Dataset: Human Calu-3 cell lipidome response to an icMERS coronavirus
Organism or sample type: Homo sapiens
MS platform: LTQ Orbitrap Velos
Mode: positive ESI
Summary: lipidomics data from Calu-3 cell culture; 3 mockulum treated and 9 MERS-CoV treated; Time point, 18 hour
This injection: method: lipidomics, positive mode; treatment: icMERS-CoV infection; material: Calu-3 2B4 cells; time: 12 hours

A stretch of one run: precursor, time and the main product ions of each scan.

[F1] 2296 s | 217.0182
strong (>30%): 155.0738 157.0520 173.1995 199.1623
medium (5-30%): 89.1067 129.0527 135.0727 147.1128 158.0576 175.2131 181.0818 200.1496
weak (<5%): 101.1185 176.0368

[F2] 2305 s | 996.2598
strong (>30%): 622.3154 640.3229 856.6840
medium (5-30%): 237.0314 340.0718 507.3813 567.5187 592.6111 817.7650 909.5822 911.3712 918.7655 933.8499 952.7067 978.6231 979.4504
weak (<5%): 375.1044 418.7258 423.7025 513.3762 519.4380 573.3346 594.4573 627.7955 633.8408 661.3954 662.7596 759.8036 771.6640 832.5715 836.8192 891.3685 938.6375 965.6295

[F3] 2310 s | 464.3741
strong (>30%): 419.2914
medium (5-30%): 446.2721 447.3248
weak (<5%): 406.4606

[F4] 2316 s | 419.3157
strong (>30%): 126.9945 275.0775 293.1006
medium (5-30%): 71.0324 85.0573 113.0001 141.0244 148.9483 261.0111 289.0574
weak (<5%): 99.1009 279.1367 307.2366 401.3338

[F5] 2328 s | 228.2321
strong (>30%): 102.0608 128.0670 168.0823 186.0900 210.2001 211.1909
medium (5-30%): 57.9425 74.0471 96.0881 100.1283 111.1148 132.9930 142.0912 151.1650 154.2038 169.1663 170.0795 171.1884 175.1755 192.1855 193.1276
weak (<5%): 83.0928 128.9622 187.8370

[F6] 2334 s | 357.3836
strong (>30%): 312.3345
medium (5-30%): 162.0255 257.2216 269.2935 271.9734 287.2466 339.2779 340.2072 341.1418
weak (<5%): 114.9938 138.0444 145.1750 165.1320 216.1553 218.1758 285.3465 291.1868 299.1169 306.3024 309.3426 313.3548 323.2827

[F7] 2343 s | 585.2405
strong (>30%): 568.2419
medium (5-30%): 211.1927 340.0732 566.8694 567.6114
weak (<5%): 565.7937

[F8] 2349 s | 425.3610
strong (>30%): 407.4296
medium (5-30%): 97.0750 114.0860 173.0828 281.2364 285.1584 335.3405 337.3963 340.3445 341.0627 343.2136 351.4082 353.3567 354.3586 365.3947 366.3278 369.4125 379.2483 380.7348 383.1523 389.4069 390.3509 394.3785 408.3676 413.3964 417.1852
weak (<5%): 183.1261 210.2555 242.8718 277.1748 294.2722 295.1916 309.0804 311.2617 312.3842 384.3317

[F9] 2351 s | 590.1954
strong (>30%): 571.4529 572.5341 573.4420
medium (5-30%): 223.2528 295.2487 326.2638 422.4928 449.4315 457.2833 470.4204 474.3574 505.0460 515.3880 528.6016 530.4771 531.4993 532.6956 544.5250 546.1934 546.9803 548.0808 555.7192 581.4125
weak (<5%): 224.2392 257.1970 264.2238 291.3200 319.2595 390.2492 446.7849 455.3659 502.5658 508.3940 517.5828 543.6017 560.6619

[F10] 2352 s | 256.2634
strong (>30%): 239.1864
medium (5-30%): 88.1160 102.1316 123.0330 125.1118 128.0415 158.2077 172.1983 180.0487 210.2385 214.0477 215.0327 221.2167 226.0833 228.2194 229.1660
weak (<5%): 95.1224 99.0305 110.9456 121.0403 139.1228 155.0800 157.1257 165.1194 170.0719 181.0965 197.1154 219.2762 220.2136

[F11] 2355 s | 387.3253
strong (>30%): 201.0442
medium (5-30%): 173.0305 219.1467 369.2884
weak (<5%): 149.0533 202.0517 331.2191 370.2825

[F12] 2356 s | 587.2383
strong (>30%): 569.6467 570.3132
medium (5-30%): 211.2119 213.2409 340.0604 341.0300 342.0283 568.5942
weak (<5%): 465.3463 502.2094 529.3818 545.2728

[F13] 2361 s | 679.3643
strong (>30%): 184.0342 359.1448 621.6277 661.6371 662.6262
medium (5-30%): 211.0854 258.8866 260.0759 335.3098 344.9418 346.0034 366.1604 373.3106 388.3583 399.3656 446.3799 493.3363 515.7083 520.3788 523.4355 555.5980 556.5698 581.4601 594.2929 601.7078 613.4880 619.5599 635.2104 636.2014 637.2453 643.3610 644.4484 648.6382 651.7242 660.7114 670.1990

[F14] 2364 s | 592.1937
strong (>30%): 574.5740 575.5091
medium (5-30%): 181.0768 253.1020 278.9725 280.1100 310.2727 324.0959 339.3468 361.2656 377.2611 381.3532 390.3593 406.5012 420.4395 462.3312 463.1056 474.6582 502.5602 503.3738 504.3688 505.4730 507.1549 513.4620 527.8578 529.8670 532.0703 533.5347 534.6031 535.2044 547.6710 557.5271 560.3923 573.5157 576.1760 583.5211

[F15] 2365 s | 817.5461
strong (>30%): 459.2700 479.3059 505.3537 507.3886 632.4961 688.4044 744.6777 799.7548
medium (5-30%): 184.1349 361.1837 381.4034 409.3795 431.2664 433.1566 457.2596 461.1597 465.3836 481.3054 484.1877 517.3918 551.3510 575.8989 576.5408 645.7826 658.6740 719.4675 726.6296 732.5258 733.3661 744.0427 753.0055 757.7480 758.6356 773.4211 791.9395 800.6636

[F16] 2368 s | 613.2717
strong (>30%): 356.1409 357.1373 358.1256 393.4753 424.4727 488.5332 528.2086 553.4904 555.6697 594.7962 595.5710 596.4043
medium (5-30%): 195.0294 239.2162 295.2733 296.2335 410.4360 416.4629 425.2127 435.4644 443.8051 445.1848 452.2715 453.7920 460.2183 525.4797 526.3710 536.6251 543.4782 551.9411 569.9362 570.6534 577.6076 581.2831 598.4464 601.0341

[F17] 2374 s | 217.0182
strong (>30%): 154.9768 157.1281 173.1252 199.1420
medium (5-30%): 111.0854 158.0253 175.0838 189.1475 200.1248
weak (<5%): 109.0660 114.9868 119.1196 123.0258 129.0786 133.0863 169.0292

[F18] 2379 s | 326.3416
strong (>30%): 250.9504 308.3152
medium (5-30%): 97.0315 149.1718 158.1296 175.0081 183.1206 252.2860 255.1956 266.2113 267.2424 270.2346 294.2636 309.2948
weak (<5%): 85.1142 88.0620 102.0338 110.1130 123.0840 133.1104 200.2231 227.1613 228.2538 241.0213 253.1783 267.9301 273.2311 296.2607

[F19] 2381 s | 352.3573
strong (>30%): 317.3662 334.3233 335.3806
medium (5-30%): 82.9964 111.0813 137.1538 154.9893 156.0256 163.2021 180.1506 193.1641 198.1892 207.1286 212.1894 221.1844 226.2775 238.2709 239.1360 240.2297 254.3179 265.3077 267.0974 282.2402 293.2810 294.3262 303.2704 309.0789 310.1948 316.3795 336.3539
weak (<5%): 113.1195 123.0405 128.1653 170.1305 235.2849 247.2703

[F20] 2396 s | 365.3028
strong (>30%): 365.3041
medium (5-30%): 95.0855 97.1005 100.1117 109.1012 111.1160 123.1166 131.9028 133.9943 137.1322 140.1242 151.1469 186.0456 196.2263 306.0287 318.1793 319.3660 324.1902 330.3237 348.3362 361.9281

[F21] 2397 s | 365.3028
strong (>30%): 347.3545 348.4288
medium (5-30%): 109.0001 110.0081 123.0911 165.1149 185.0639 245.2629 247.1646 263.1305 280.9931 295.3002 305.2663 306.2109 309.2981 329.3042 331.2972
weak (<5%): 82.9366 95.0727 106.9542 137.1314 150.1395 151.1467 163.1571 182.1391 186.9924 203.1398 248.2602 249.2239 251.1757 268.3064 277.3237 279.1630 282.3448 307.1641 332.1537

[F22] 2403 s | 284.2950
strong (>30%): 249.1902 267.1963 284.2930
medium (5-30%): 266.2342
weak (<5%): 81.0769 83.0615 84.1085 94.9844 124.1001 157.1911 164.1469 167.0678 171.1314 172.1133 199.0300 200.0842 211.2522 226.0745 228.2468 229.2059 242.1940 247.2299 248.3082

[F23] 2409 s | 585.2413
strong (>30%): 211.1861 299.3690 567.4227 568.4160
medium (5-30%): 193.1028 233.2447 302.1726 303.3520 339.8171 366.2510 422.4355 445.4448 472.5067 473.5308 482.4242 500.2018 501.1542 507.3743 513.6118 523.9427 525.2524 527.4922 542.4205 549.4565 566.5479 574.8993
weak (<5%): 262.1942 311.1845 351.1902 390.2718 409.3331 429.3726 461.1947 533.6167 558.0682 563.4926

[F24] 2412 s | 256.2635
strong (>30%): 221.2415 238.2257 239.2566
medium (5-30%): 81.0264 88.1189 107.1009 122.0889 138.1142 144.0081 149.1671 164.1863 167.1057 178.1058 186.1435 197.0972 211.1726 213.2349 214.2163 215.1660 220.1455 247.7770
weak (<5%): 97.1075 101.0963 116.0459 136.1350 137.0834 142.1210 155.1987 161.1499 180.1877 184.1859 195.1954 230.0179 236.7817

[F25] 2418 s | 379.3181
strong (>30%): 361.4229
medium (5-30%): 137.0135 151.1508 183.1109 249.1228 253.1431 281.3047 291.2082 309.3817 323.3859 333.3713 343.3431 362.4116
weak (<5%): 95.0888 123.0567 127.1097 193.2445 197.1924 203.1396 207.0265 233.0779 239.1792 240.2975 247.1957 267.2672 268.1451 275.1079 277.1448 279.3194 295.0295 311.2944 325.3217 334.2661 337.2973 344.4200 370.2746

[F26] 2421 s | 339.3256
strong (>30%): 95.0853 285.2791 339.3232
medium (5-30%): 97.1010 109.1011 111.1168 123.1169 137.1327 249.2580 267.2684
weak (<5%): 103.0753 121.1012 125.0962 125.1327 135.1170 139.1120 149.1325 151.1485 153.1277 163.1482 165.1639 177.1644 247.2419 265.2527 304.3084 322.3198

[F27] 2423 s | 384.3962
strong (>30%): 323.3307
medium (5-30%): 103.0754 128.9536 366.3753
weak (<5%): 97.1008 101.8662 188.9373 195.2143 225.8900 227.1853 320.9065 352.2262

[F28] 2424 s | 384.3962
strong (>30%): 323.3306 366.3280 367.4295
medium (5-30%): 103.1199 155.0502 175.0889 255.2806 271.0376 297.2404 312.2986 324.3440 337.3759
weak (<5%): 113.0480 128.8748 131.0540 165.0785 169.0744 256.2688 272.9366 286.3364 298.8704 302.2080 311.2815 327.2838 338.3223 342.9962 348.3445

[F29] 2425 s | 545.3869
strong (>30%): 527.5218 528.4257
medium (5-30%): 193.0713 195.0410 197.1106 247.2727 261.9374 269.1934 278.2872 280.0962 293.2986 311.6911 327.2592 341.1873 357.2682 360.4168 419.3606 425.2018 429.3736 443.3639 453.3634 457.3663 460.1928 461.2238 467.2288 475.5070 482.4234 483.8855 485.4519 487.4225 488.3596 499.4519 500.7350 502.0156 509.6189 514.3826

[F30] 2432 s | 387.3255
strong (>30%): 201.1160
medium (5-30%): 173.1167 202.0449 217.2436 219.1603 243.2100 369.3224
weak (<5%): 289.2780 370.2088

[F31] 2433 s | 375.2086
strong (>30%): 263.0832 319.1457 375.2083
medium (5-30%): 320.1509
weak (<5%): 95.0853 109.1006 123.1169 128.9538 302.1832

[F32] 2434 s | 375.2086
strong (>30%): 319.2031 357.4343
medium (5-30%): 293.3421 302.2040 317.1172 320.2502 358.3984
weak (<5%): 109.0790 135.0755 151.1471 165.1674 223.1867 247.1746 251.1969 259.2435 263.0099 264.2174 270.2771 291.3089 301.3395 305.2372 315.2491 318.3560 330.3806 333.2188 338.1407

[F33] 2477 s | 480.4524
strong (>30%): 435.5184 462.4852 463.4311
medium (5-30%): 187.9077 360.2912 393.4660 406.4727 419.4005 421.2642 422.4156 434.8465 436.2445 438.3181 445.3171 461.4807
weak (<5%): 154.1949 182.1001 233.2666 239.1885 252.1856 253.2124 286.3008 309.2014 312.2646 350.3075 351.3495 395.1116 402.3965 407.3755 410.3273 414.8607 417.4741 423.3619 425.3567 444.5395 446.4635

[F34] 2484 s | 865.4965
strong (>30%): 463.2976 509.3071
medium (5-30%): 510.3047
weak (<5%): 464.3493 481.4034 527.3531 806.9048 847.6601

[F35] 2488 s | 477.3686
strong (>30%): 459.5128 460.3965
medium (5-30%): 137.1382 151.0211 165.2101 241.1031 305.2714 331.3717 333.2934 377.3237 380.1590 393.1950 417.3825 419.4400 420.2830 421.4639 422.4193 432.5033 461.0057 468.9972 475.2542
weak (<5%): 169.0679 192.2405 198.1193 295.2802 323.3394 330.2448 364.1973 374.1051 389.4175 395.3063 405.4094 415.9057 418.2677 433.6733 436.4360

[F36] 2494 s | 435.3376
strong (>30%): 85.0592 127.0626 141.1535 275.0959 276.2712 277.2055 290.3098 322.9591 417.3441
medium (5-30%): 86.0223 99.1007 128.1239 142.0846 143.1740 171.1794 191.0529 209.1241 243.2263 289.0266 291.2173 294.1013 295.2789 305.2373 307.0699 308.2565 309.2106 320.9264 369.3971 375.4129 376.8268 393.4474 399.3799 418.4077
weak (<5%): 150.0148 324.9684 335.3848

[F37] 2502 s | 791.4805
strong (>30%): 435.2234 463.2617 606.6600
medium (5-30%): 436.2766 453.2598 464.2004 481.2577 605.7617 731.5706 773.6292 774.4033
weak (<5%): 184.0650 437.1687 461.2487 482.3350 487.4294 515.3959 592.6317 607.4411 649.6888 650.6440 747.6086

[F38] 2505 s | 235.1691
strong (>30%): 179.0544 193.0152 217.1655
medium (5-30%): 71.0811 81.0922 129.0681 131.0109 147.1030 151.0942 161.1387 165.1523 175.1282 177.1117 180.1482 189.0980 199.1742 207.1301
weak (<5%): 85.0301 95.0870 117.0825 139.1105 152.0976 160.1849 218.1436

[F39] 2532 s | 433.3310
strong (>30%): 85.0584 127.0212 141.1200 275.1637 289.2038
medium (5-30%): 99.0347 148.9902 293.1810 307.1925
weak (<5%): 321.0305 322.9661

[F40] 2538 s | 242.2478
strong (>30%): 167.0628 172.8716 182.0631 200.0585 206.2218 222.2548 224.1808 225.2034
medium (5-30%): 58.0223 88.0470 95.0106 110.1007 110.9636 116.0981 121.9698 124.0963 130.0674 132.0953 153.1227 157.0875 164.9262 168.8836 183.9947 188.0551 189.1019 195.9675 197.2137 198.0297 199.1575 207.2513 215.0094 233.1737
weak (<5%): 130.9888 160.9158
